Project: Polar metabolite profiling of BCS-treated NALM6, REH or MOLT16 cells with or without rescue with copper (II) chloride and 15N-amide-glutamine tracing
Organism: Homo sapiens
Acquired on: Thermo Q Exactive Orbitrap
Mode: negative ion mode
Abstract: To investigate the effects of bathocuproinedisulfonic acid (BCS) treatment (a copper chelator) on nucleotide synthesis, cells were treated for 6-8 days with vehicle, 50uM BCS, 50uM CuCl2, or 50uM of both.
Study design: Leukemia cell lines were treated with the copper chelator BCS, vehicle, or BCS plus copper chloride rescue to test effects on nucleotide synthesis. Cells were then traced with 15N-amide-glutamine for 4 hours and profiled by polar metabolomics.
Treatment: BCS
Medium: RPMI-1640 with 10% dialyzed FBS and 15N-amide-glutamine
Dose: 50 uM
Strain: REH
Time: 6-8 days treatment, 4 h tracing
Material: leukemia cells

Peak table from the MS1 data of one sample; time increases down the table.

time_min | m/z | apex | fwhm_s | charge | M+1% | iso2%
5.27 | 176.985 | 2.0e6 | 7 | - | - | -
5.27 | 286.972 | 1.8e6 | 16 | - | - | -
5.27 | 139.031 | 1.8e6 | 26 | - | - | -
5.27 | 395.761 | 1.2e6 | 4 | - | - | -
5.30 | 198.987 | 1.6e6 | 9 | - | - | -
5.30 | 230.996 | 1.6e6 | 4 | - | - | -
5.32 | 394.916 | 1.8e6 | 7 | - | - | -
5.32 | 395.046 | 2.0e6 | 8 | - | - | -
5.32 | 258.875 | 1.0e6 | 10 | - | - | -
5.34 | 241.975 | 2.1e6 | 6 | - | - | -
5.37 | 229.999 | 2.1e6 | 4 | - | - | -
5.37 | 260.003 | 1.4e6 | 7 | - | - | -
5.39 | 261.226 | 1.2e6 | 71 | - | - | -
5.39 | 257.936 | 2.2e6 | 5 | - | - | -
5.39 | 394.879 | 1.7e6 | 10 | - | - | -
5.39 | 260.096 | 1.6e6 | 7 | - | - | -
5.42 | 812.920 | 2.2e6 | 9 | - | - | -
5.42 | 200.985 | 2.1e6 | 7 | - | - | -
5.42 | 263.972 | 1.9e6 | 19 | - | - | -
5.44 | 257.952 | 2.3e6 | 8 | - | - | -
5.44 | 189.980 | 2.2e6 | 19 | - | - | -
5.44 | 306.845 | 2.1e6 | 29 | - | - | -
5.44 | 394.908 | 2.0e6 | 9 | - | - | -
5.44 | 88.218 | 1.3e6 | 9 | - | - | -
5.44 | 395.760 | 1.0e6 | 4 | - | - | -
5.47 | 307.130 | 1.7e6 | 11 | - | - | -
5.49 | 246.970 | 1.9e6 | 4 | - | - | -
5.49 | 309.994 | 1.4e6 | 6 | - | - | -
5.51 | 394.916 | 2.3e6 | 13 | - | - | -
5.56 | 259.871 | 1.2e6 | 7 | - | - | -
5.59 | 78.906 | 1.9e6 | 35 | - | - | -
5.59 | 262.978 | 1.3e6 | 4 | - | - | -
5.61 | 247.978 | 2.2e6 | 4 | - | - | -
5.61 | 396.176 | 1.2e6 | 13 | - | - | -
5.63 | 263.973 | 1.4e6 | 13 | - | - | -
5.66 | 258.020 | 2.1e6 | 12 | - | - | -
5.66 | 307.128 | 1.4e6 | 4 | - | - | -
5.68 | 259.965 | 1.3e6 | 3 | - | - | -
5.68 | 260.095 | 1.2e6 | 9 | - | - | -
5.68 | 302.015 | 1.1e6 | 9 | - | - | -
5.71 | 257.939 | 2.0e6 | 7 | - | - | -
5.71 | 394.916 | 1.9e6 | 3 | - | - | -
5.71 | 247.978 | 1.2e6 | 14 | - | - | -
5.72 | 307.128 | 1.2e6 | 7 | - | - | -
5.73 | 229.975 | 2.0e6 | 3 | - | - | -
5.73 | 310.978 | 1.7e6 | 4 | - | - | -
5.75 | 306.842 | 1.1e6 | 14 | - | - | -
5.77 | 270.043 | 5.8e5 | 6 | - | - | -
5.78 | 151.995 | 1.7e6 | 6 | - | - | -
5.78 | 382.967 | 1.6e6 | 6 | - | - | -
5.78 | 138.944 | 1.5e6 | 13 | - | - | -
5.80 | 138.970 | 2.2e6 | 10 | - | - | -
5.80 | 139.025 | 1.9e6 | 19 | - | - | -
5.80 | 152.986 | 1.8e6 | 9 | - | - | -
5.80 | 291.975 | 1.3e6 | 3 | - | - | -
5.80 | 258.032 | 1.1e6 | 6 | - | - | -
5.80 | 259.873 | 1.1e6 | 12 | - | - | -
5.83 | 140.992 | 1.7e6 | 10 | - | - | -
5.83 | 255.234 | 1.4e6 | 6 | - | - | -
5.83 | 299.035 | 1.3e6 | 8 | - | - | -
5.83 | 428.933 | 9.1e5 | 3 | - | - | -
5.85 | 335.017 | 1.9e6 | 61 | - | - | -
5.90 | 153.990 | 1.9e6 | 16 | - | - | -
5.92 | 261.974 | 2.0e6 | 13 | - | - | -
5.92 | 202.988 | 1.3e6 | 19 | - | - | -
5.92 | 182.996 | 1.1e6 | 25 | - | - | -
5.92 | 82.996 | 8.3e5 | 9 | - | - | -
5.92 | 259.094 | 7.7e5 | 4 | - | - | -
5.92 | 305.979 | 7.4e5 | 7 | - | - | -
5.92 | 259.966 | 6.6e5 | 13 | - | - | -
5.95 | 152.986 | 1.2e6 | 6 | - | - | -
5.95 | 813.924 | 9.2e5 | 15 | - | - | -
5.97 | 258.012 | 7.0e5 | 5 | - | - | -
5.97 | 126.988 | 1.6e6 | 10 | - | - | -
5.97 | 123.017 | 1.1e6 | 17 | - | - | -
5.97 | 176.985 | 1.1e6 | 13 | - | - | -
5.97 | 595.982 | 8.7e5 | 24 | - | - | -
5.97 | 395.015 | 8.2e5 | 9 | - | - | -
5.97 | 261.990 | 8.1e5 | 3 | - | - | -
5.97 | 139.031 | 7.8e5 | 9 | - | - | -
5.97 | 283.265 | 6.1e5 | 16 | - | - | -
6.00 | 257.956 | 1.4e6 | 8 | - | - | -
6.00 | 215.988 | 1.2e6 | 12 | - | - | -
6.00 | 262.983 | 1.0e6 | 17 | - | - | -
6.00 | 233.978 | 7.9e5 | 6 | - | - | -
6.00 | 394.894 | 6.1e5 | 12 | - | - | -
6.00 | 310.978 | 5.6e5 | 13 | - | - | -
6.00 | 303.983 | 3.3e5 | 7 | - | - | -
6.01 | 257.943 | 5.5e5 | 9 | - | - | -
6.02 | 258.875 | 5.2e5 | 4 | - | - | -
6.04 | 243.991 | 7.4e5 | 9 | - | - | -
6.04 | 230.996 | 5.9e5 | 7 | - | - | -
6.04 | 372.959 | 5.7e5 | 7 | - | - | -
6.04 | 247.978 | 4.7e5 | 7 | - | - | -
6.04 | 98.994 | 4.4e5 | 6 | - | - | -
6.06 | 395.941 | 9.6e5 | 45 | - | - | -
6.06 | 396.934 | 6.6e5 | 6 | - | - | -
6.07 | 85.030 | 1.7e6 | 7 | - | - | -
6.07 | 395.180 | 1.4e6 | 6 | - | - | -
6.07 | 154.998 | 1.2e6 | 15 | - | - | -
6.07 | 593.983 | 1.1e6 | 22 | - | - | -
6.07 | 306.963 | 1.0e6 | 7 | - | - | -
6.07 | 184.024 | 7.7e5 | 19 | - | - | -
6.07 | 230.009 | 7.4e5 | 8 | - | - | -
6.07 | 139.007 | 7.3e5 | 6 | - | - | -
6.07 | 413.085 | 6.3e5 | 9 | - | - | -
6.07 | 306.843 | 4.9e5 | 9 | - | - | -
6.07 | 382.967 | 4.8e5 | 9 | - | - | -
6.07 | 286.920 | 4.1e5 | 4 | - | - | -
6.09 | 258.096 | 1.4e6 | 10 | - | - | -
6.09 | 378.970 | 4.6e5 | 7 | - | - | -
6.09 | 106.997 | 1.6e6 | 6 | - | - | -
6.09 | 353.975 | 9.4e5 | 5 | - | - | -
6.09 | 156.002 | 5.8e5 | 6 | - | - | -
6.12 | 152.987 | 1.3e6 | 10 | - | - | -
6.12 | 795.937 | 7.1e5 | 17 | - | - | -
6.12 | 135.032 | 6.0e5 | 7 | - | - | -
6.12 | 257.952 | 5.6e5 | 4 | - | - | -
6.12 | 291.975 | 4.4e5 | 6 | - | - | -
6.12 | 293.177 | 3.9e5 | 4 | - | - | -
6.14 | 189.980 | 6.7e5 | 12 | - | - | -
6.14 | 257.939 | 6.2e5 | 4 | - | - | -
6.14 | 257.956 | 5.5e5 | 4 | - | - | -
6.14 | 245.031 | 5.3e5 | 4 | - | - | -
6.14 | 258.022 | 4.8e5 | 6 | - | - | -
6.17 | 394.751 | 1.7e6 | 16 | - | - | -
6.17 | 261.991 | 1.1e6 | 6 | - | - | -
6.17 | 233.978 | 4.9e5 | 10 | - | - | -
6.19 | 273.006 | 7.2e5 | 6 | - | - | -
6.19 | 165.042 | 6.2e5 | 7 | - | - | -
6.19 | 373.022 | 5.6e5 | 31 | - | - | -
6.21 | 394.764 | 1.6e6 | 15 | - | - | -
6.21 | 257.876 | 1.6e6 | 6 | - | - | -
6.21 | 197.482 | 8.2e5 | 6 | - | - | -
6.21 | 338.959 | 5.7e5 | 11 | - | - | -
6.23 | 394.916 | 7.0e5 | 10 | - | - | -
6.23 | 258.012 | 5.1e5 | 3 | - | - | -
6.24 | 71.014 | 1.0e6 | 33 | - | - | -
6.24 | 226.997 | 9.9e5 | 6 | - | - | -
6.24 | 270.043 | 6.9e5 | 22 | - | - | -
6.24 | 259.971 | 6.2e5 | 5 | - | - | -
6.24 | 234.035 | 4.6e5 | 4 | - | - | -
6.24 | 306.843 | 4.3e5 | 13 | - | - | -
6.24 | 242.177 | 4.3e5 | 3 | - | - | -
6.26 | 257.870 | 1.5e6 | 16 | - | - | -
6.26 | 408.047 | 9.3e5 | 10 | - | - | -
6.26 | 258.008 | 5.8e5 | 9 | - | - | -
6.26 | 139.007 | 5.5e5 | 6 | - | - | -
6.26 | 148.045 | 4.8e5 | 7 | - | - | -
6.26 | 588.991 | 4.2e5 | 26 | - | - | -
6.26 | 395.046 | 4.2e5 | 15 | - | - | -
6.26 | 584.977 | 4.2e5 | 6 | - | - | -
6.26 | 243.991 | 4.0e5 | 17 | - | - | -
6.29 | 83.014 | 1.3e6 | 31 | - | - | -
6.29 | 587.996 | 1.2e6 | 53 | - | - | -
6.29 | 427.940 | 1.2e6 | 19 | - | - | -
6.29 | 625.950 | 1.1e6 | 7 | - | - | -
6.29 | 177.980 | 9.8e5 | 9 | - | - | -
6.29 | 383.047 | 9.1e5 | 29 | - | - | -
6.29 | 176.985 | 5.4e5 | 6 | - | - | -
6.29 | 353.974 | 4.7e5 | 7 | - | - | -
6.29 | 333.043 | 3.8e5 | 9 | - | - | -
6.29 | 612.990 | 3.1e5 | 12 | - | - | -
6.31 | 428.933 | 1.2e6 | 9 | - | - | -
6.31 | 392.037 | 9.9e5 | 12 | - | - | -
6.31 | 395.038 | 5.5e5 | 7 | - | - | -
6.31 | 292.965 | 4.3e5 | 12 | - | - | -
6.31 | 394.885 | 4.0e5 | 5 | - | - | -
6.31 | 347.026 | 2.0e6 | 20 | - | - | -
6.31 | 130.024 | 1.4e6 | 25 | - | - | -
6.31 | 395.015 | 8.4e5 | 17 | - | - | -
6.31 | 108.005 | 7.8e5 | 13 | - | - | -
6.31 | 168.047 | 5.8e5 | 10 | - | - | -
6.31 | 205.975 | 5.7e5 | 6 | - | - | -
6.31 | 261.990 | 5.1e5 | 14 | - | - | -
6.31 | 286.920 | 4.5e5 | 6 | - | - | -
6.31 | 138.970 | 4.4e5 | 9 | - | - | -
6.31 | 121.031 | 3.5e5 | 6 | - | - | -
6.33 | 364.053 | 5.9e5 | 13 | - | - | -
6.33 | 608.975 | 3.6e5 | 19 | - | - | -
6.33 | 261.226 | 2.2e5 | 6 | - | - | -
6.33 | 154.059 | 1.1e6 | 16 | - | - | -
6.33 | 152.986 | 1.1e6 | 33 | - | - | -
6.33 | 365.037 | 9.0e5 | 13 | - | - | -
6.33 | 154.998 | 6.7e5 | 9 | - | - | -
6.33 | 306.962 | 6.6e5 | 3 | - | - | -
6.33 | 167.989 | 5.8e5 | 16 | - | - | -
6.33 | 395.054 | 5.3e5 | 7 | - | - | -
6.33 | 124.989 | 4.7e5 | 6 | - | - | -
6.33 | 427.055 | 4.4e5 | 14 | - | - | -
6.33 | 410.047 | 4.0e5 | 10 | - | - | -
6.36 | 378.970 | 4.6e5 | 20 | - | - | -
6.36 | 293.177 | 4.0e5 | 10 | - | - | -
6.36 | 245.031 | 3.2e5 | 13 | - | - | -
6.36 | 277.018 | 2.1e5 | 7 | - | - | -
6.38 | 605.004 | 2.7e5 | 13 | - | - | -
6.38 | 273.006 | 5.6e5 | 16 | - | - | -
6.38 | 242.177 | 5.0e5 | 25 | - | - | -
6.38 | 294.994 | 4.4e5 | 16 | - | - | -
6.38 | 183.001 | 3.9e5 | 6 | - | - | -
6.38 | 88.107 | 3.3e5 | 9 | - | - | -
6.40 | 307.126 | 2.3e5 | 6 | - | - | -
6.41 | 394.759 | 2.0e6 | 15 | - | - | -
6.41 | 395.167 | 1.3e6 | 10 | - | - | -
6.41 | 257.873 | 1.1e6 | 3 | - | - | -
6.41 | 135.988 | 1.1e6 | 23 | - | - | -
6.41 | 122.026 | 6.6e5 | 6 | - | - | -
6.41 | 289.038 | 5.5e5 | 10 | - | - | -
6.41 | 277.944 | 3.7e5 | 6 | - | - | -
6.41 | 309.994 | 3.2e5 | 3 | - | - | -
6.41 | 245.972 | 2.7e5 | 6 | - | - | -
6.43 | 393.038 | 3.1e5 | 7 | - | - | -
6.43 | 390.038 | 1.5e6 | 32 | - | - | -
6.43 | 94.996 | 6.4e5 | 7 | - | - | -
6.43 | 75.009 | 4.0e5 | 7 | - | - | -
6.43 | 230.996 | 3.9e5 | 17 | - | - | -
6.43 | 259.971 | 3.7e5 | 9 | - | - | -
6.43 | 233.977 | 2.2e5 | 6 | - | - | -
6.45 | 396.174 | 2.8e5 | 9 | - | - | -
6.46 | 85.030 | 2.2e6 | 13 | - | - | -
6.46 | 258.999 | 2.7e5 | 7 | - | - | -
6.48 | 209.031 | 5.4e5 | 9 | - | - | -
6.48 | 182.996 | 4.4e5 | 13 | - | - | -
6.48 | 258.004 | 4.3e5 | 7 | - | - | -
6.48 | 394.885 | 3.3e5 | 7 | - | - | -
6.50 | 394.893 | 3.1e5 | 10 | - | - | -
6.50 | 367.007 | 1.2e6 | 82 | - | - | -
6.50 | 154.964 | 1.1e6 | 19 | - | - | -
6.50 | 306.968 | 1.1e6 | 23 | - | - | -
6.50 | 394.924 | 9.9e5 | 12 | - | - | -
6.50 | 200.999 | 5.3e5 | 13 | - | - | -
6.50 | 556.025 | 4.6e5 | 8 | - | - | -
6.50 | 246.019 | 3.9e5 | 3 | - | - | -
6.50 | 596.977 | 3.0e5 | 4 | - | - | -
6.50 | 399.960 | 2.7e5 | 7 | - | - | -
6.50 | 259.998 | 2.4e5 | 6 | - | - | -
6.50 | 288.975 | 2.3e5 | 6 | - | - | -
6.52 | 289.038 | 4.2e5 | 24 | - | - | -
6.53 | 192.024 | 4.8e5 | 10 | - | - | -
6.53 | 108.005 | 4.4e5 | 12 | - | - | -
6.53 | 286.920 | 4.4e5 | 20 | - | - | -
6.53 | 776.959 | 3.2e5 | 7 | - | - | -
6.53 | 191.040 | 2.9e5 | 9 | - | - | -
6.53 | 417.952 | 2.7e5 | 4 | - | - | -
6.55 | 584.978 | 7.8e5 | 10 | - | - | -
6.55 | 394.916 | 7.1e5 | 10 | - | - | -
6.55 | 436.046 | 6.7e5 | 60 | - | - | -
6.55 | 395.023 | 6.6e5 | 13 | - | - | -
6.55 | 139.025 | 4.7e5 | 28 | - | - | -
6.55 | 395.760 | 3.6e5 | 15 | - | - | -
6.55 | 137.106 | 3.6e5 | 9 | - | - | -
6.55 | 111.996 | 3.3e5 | 7 | - | - | -
6.55 | 96.960 | 3.0e5 | 6 | - | - | -
6.55 | 390.049 | 2.8e5 | 3 | - | - | -
6.55 | 277.019 | 2.2e5 | 6 | - | - | -
6.58 | 228.008 | 3.1e5 | 7 | - | - | -
6.60 | 261.974 | 5.6e5 | 4 | - | - | -
6.60 | 395.045 | 4.5e5 | 13 | - | - | -
6.60 | 124.989 | 2.9e5 | 18 | - | - | -
6.60 | 288.918 | 2.1e5 | 13 | - | - | -
6.62 | 416.948 | 1.7e6 | 38 | - | - | -
6.62 | 274.001 | 1.6e6 | 4 | - | - | -
6.62 | 395.947 | 1.2e6 | 12 | - | - | -
6.62 | 394.923 | 1.0e6 | 13 | - | - | -
6.62 | 258.092 | 7.9e5 | 6 | - | - | -
6.62 | 394.877 | 5.1e5 | 13 | - | - | -
6.62 | 427.056 | 4.8e5 | 6 | - | - | -
6.62 | 396.934 | 4.7e5 | 19 | - | - | -
6.62 | 234.986 | 3.3e5 | 6 | - | - | -
6.62 | 396.179 | 2.8e5 | 6 | - | - | -
6.63 | 372.958 | 4.8e5 | 33 | - | - | -
6.63 | 88.107 | 3.5e5 | 9 | - | - | -
6.63 | 123.988 | 3.4e5 | 9 | - | - | -
6.63 | 225.998 | 3.2e5 | 6 | - | - | -
6.63 | 167.989 | 3.0e5 | 10 | - | - | -
6.63 | 626.953 | 2.8e5 | 10 | - | - | -
6.63 | 246.985 | 2.2e5 | 10 | - | - | -
6.65 | 153.994 | 1.2e6 | 10 | - | - | -
6.65 | 87.997 | 8.8e5 | 15 | - | - | -
6.65 | 123.996 | 4.9e5 | 9 | - | - | -
6.65 | 795.937 | 4.7e5 | 6 | - | - | -
6.65 | 257.870 | 4.7e5 | 4 | - | - | -
6.65 | 352.982 | 2.5e5 | 5 | - | - | -
6.65 | 76.748 | 2.1e5 | 6 | - | - | -
6.65 | 137.037 | 2.1e5 | 6 | - | - | -
6.65 | 78.906 | 1.8e5 | 6 | - | - | -
6.67 | 394.757 | 1.6e6 | 5 | 1 | 18 | -
6.67 | 121.031 | 3.8e5 | 10 | - | - | -
6.67 | 259.971 | 3.3e5 | 4 | - | - | -
6.67 | 605.004 | 2.4e5 | 23 | - | - | -
6.67 | 350.966 | 2.1e5 | 6 | - | - | -
6.67 | 228.997 | 2.0e5 | 6 | - | - | -
6.67 | 277.944 | 1.8e5 | 9 | - | - | -
6.70 | 154.997 | 6.3e5 | 15 | - | - | -
6.70 | 122.026 | 3.8e5 | 9 | - | - | -
6.70 | 98.994 | 2.5e5 | 10 | - | - | -
6.70 | 156.003 | 2.2e5 | 7 | - | - | -
6.70 | 153.947 | 1.7e5 | 6 | - | - | -
6.72 | 306.962 | 4.2e5 | 3 | - | - | -
6.72 | 408.060 | 2.6e5 | 6 | - | - | -
6.72 | 115.078 | 2.4e5 | 34 | - | - | -
6.72 | 306.843 | 2.3e5 | 9 | - | - | -
6.72 | 260.970 | 2.0e5 | 13 | - | - | -
6.72 | 245.031 | 1.8e5 | 4 | - | - | -
6.74 | 585.982 | 1.5e5 | 18 | - | - | -
6.75 | 319.003 | 4.1e5 | 8 | - | - | -
6.75 | 394.908 | 3.7e5 | 6 | - | - | -
6.75 | 395.031 | 3.2e5 | 6 | - | - | -
6.75 | 88.107 | 3.0e5 | 13 | - | - | -
6.75 | 229.980 | 3.0e5 | 4 | - | - | -
6.75 | 258.095 | 2.6e5 | 9 | - | - | -
6.75 | 198.987 | 2.3e5 | 7 | - | - | -
6.77 | 258.978 | 1.9e5 | 4 | - | - | -
6.77 | 394.751 | 6.2e5 | 4 | - | - | -
6.77 | 157.125 | 5.2e5 | 13 | - | - | -
6.77 | 84.333 | 4.0e5 | 10 | - | - | -
6.77 | 182.996 | 3.5e5 | 9 | - | - | -
6.77 | 123.011 | 2.7e5 | 32 | - | - | -
6.77 | 626.953 | 2.6e5 | 9 | - | - | -
6.77 | 192.032 | 2.5e5 | 28 | - | - | -
6.77 | 472.943 | 2.4e5 | 15 | - | - | -
6.77 | 184.962 | 2.1e5 | 9 | - | - | -
6.77 | 257.876 | 2.1e5 | 6 | - | - | -
6.80 | 394.916 | 4.2e5 | 8 | - | - | -
6.80 | 129.032 | 3.5e5 | 9 | - | - | -
6.80 | 352.016 | 2.9e5 | 6 | - | - | -
6.80 | 336.020 | 2.5e5 | 22 | - | - | -
6.80 | 426.955 | 2.2e5 | 12 | - | - | -
6.82 | 834.903 | 4.0e5 | 22 | - | - | -
6.82 | 153.990 | 2.4e5 | 7 | - | - | -
6.82 | 100.012 | 1.9e5 | 4 | - | - | -
6.82 | 144.003 | 1.8e5 | 6 | - | - | -
6.84 | 395.178 | 7.1e5 | 5 | 1 | 15 | -
6.84 | 127.005 | 3.1e5 | 16 | - | - | -
6.84 | 122.026 | 2.8e5 | 13 | - | - | -
6.84 | 167.989 | 2.0e5 | 13 | - | - | -
6.84 | 218.025 | 1.9e5 | 21 | - | - | -
6.84 | 111.996 | 1.7e5 | 12 | - | - | -
6.84 | 413.085 | 1.6e5 | 10 | - | - | -
6.84 | 73.029 | 1.5e5 | 6 | - | - | -
6.87 | 394.759 | 6.0e5 | 12 | 1 | 16 | -
6.87 | 395.995 | 2.7e5 | 8 | - | - | -
6.87 | 275.029 | 1.7e5 | 4 | - | - | -
6.89 | 277.020 | 2.6e5 | 7 | - | - | -
6.89 | 417.951 | 2.0e5 | 10 | - | - | -
6.89 | 137.106 | 1.9e5 | 25 | - | - | -
6.89 | 306.968 | 1.8e5 | 5 | - | - | -
6.89 | 276.073 | 1.6e5 | 15 | - | - | -
6.92 | 200.999 | 5.2e5 | 150 | - | - | -
6.92 | 394.924 | 2.9e5 | 7 | - | - | -
6.92 | 183.989 | 1.8e5 | 13 | - | - | -
6.92 | 199.023 | 1.7e5 | 22 | - | - | -
6.92 | 156.014 | 1.7e5 | 6 | - | - | -
6.92 | 139.007 | 1.6e5 | 9 | - | - | -
6.94 | 277.019 | 2.5e5 | 29 | - | - | -
6.94 | 428.933 | 1.8e5 | 22 | - | - | -
6.94 | 203.019 | 1.4e5 | 6 | - | - | -
6.96 | 395.171 | 4.8e5 | 10 | - | - | -
6.97 | 217.021 | 1.8e6 | 29 | - | - | -
6.97 | 316.040 | 4.9e5 | 30 | - | - | -
6.97 | 394.766 | 2.0e5 | 6 | - | - | -
6.97 | 108.005 | 1.9e5 | 12 | - | - | -
6.97 | 171.141 | 1.5e5 | 18 | - | - | -
6.99 | 556.024 | 5.3e5 | 28 | - | - | -
6.99 | 143.000 | 2.3e6 | 19 | 1 | 6 | -
6.99 | 187.023 | 5.6e5 | 22 | - | - | -
6.99 | 608.975 | 3.0e5 | 21 | - | - | -
6.99 | 261.011 | 2.6e5 | 21 | - | - | -
6.99 | 802.931 | 2.5e5 | 13 | - | - | -
6.99 | 781.951 | 2.2e5 | 18 | - | - | -
6.99 | 247.012 | 1.6e5 | 24 | - | - | -
7.02 | 246.025 | 4.4e5 | 21 | - | - | -
7.02 | 153.993 | 2.7e5 | 9 | - | - | -
7.02 | 183.014 | 1.5e5 | 13 | - | - | -
7.03 | 246.019 | 3.1e5 | 25 | - | - | -
7.04 | 537.011 | 1.3e6 | 22 | - | - | -
7.04 | 75.009 | 9.5e5 | 18 | - | - | -
7.04 | 553.006 | 6.0e5 | 19 | - | - | -
7.04 | 106.997 | 2.1e5 | 15 | - | - | -
7.04 | 381.990 | 1.7e5 | 19 | - | - | -
7.04 | 199.172 | 1.5e5 | 23 | - | - | -
7.04 | 233.016 | 1.4e5 | 8 | - | - | -
7.06 | 458.904 | 1.9e5 | 12 | - | - | -
7.06 | 384.976 | 5.4e5 | 13 | 1 | 17 | -
7.06 | 143.109 | 3.1e5 | 86 | - | - | -
7.06 | 122.026 | 2.6e5 | 9 | - | - | -
7.06 | 748.977 | 1.9e5 | 13 | - | - | -
7.08 | 538.014 | 3.1e5 | 19 | - | - | -
7.09 | 780.949 | 6.6e5 | 22 | - | - | -
7.09 | 254.016 | 6.4e5 | 16 | - | - | -
7.09 | 226.998 | 6.3e5 | 18 | - | - | -
7.09 | 347.027 | 4.6e5 | 17 | - | - | -
7.09 | 141.019 | 2.1e5 | 21 | - | - | -
7.11 | 395.180 | 1.7e5 | 9 | - | - | -
7.11 | 554.009 | 1.4e5 | 19 | - | - | -
7.11 | 228.994 | 2.3e5 | 7 | - | - | -
7.11 | 364.053 | 1.9e5 | 12 | - | - | -
7.13 | 394.924 | 1.5e5 | 10 | - | - | -
7.14 | 337.042 | 1.2e6 | 9 | 1 | 18 | -
7.14 | 354.068 | 1.6e5 | 8 | - | - | -
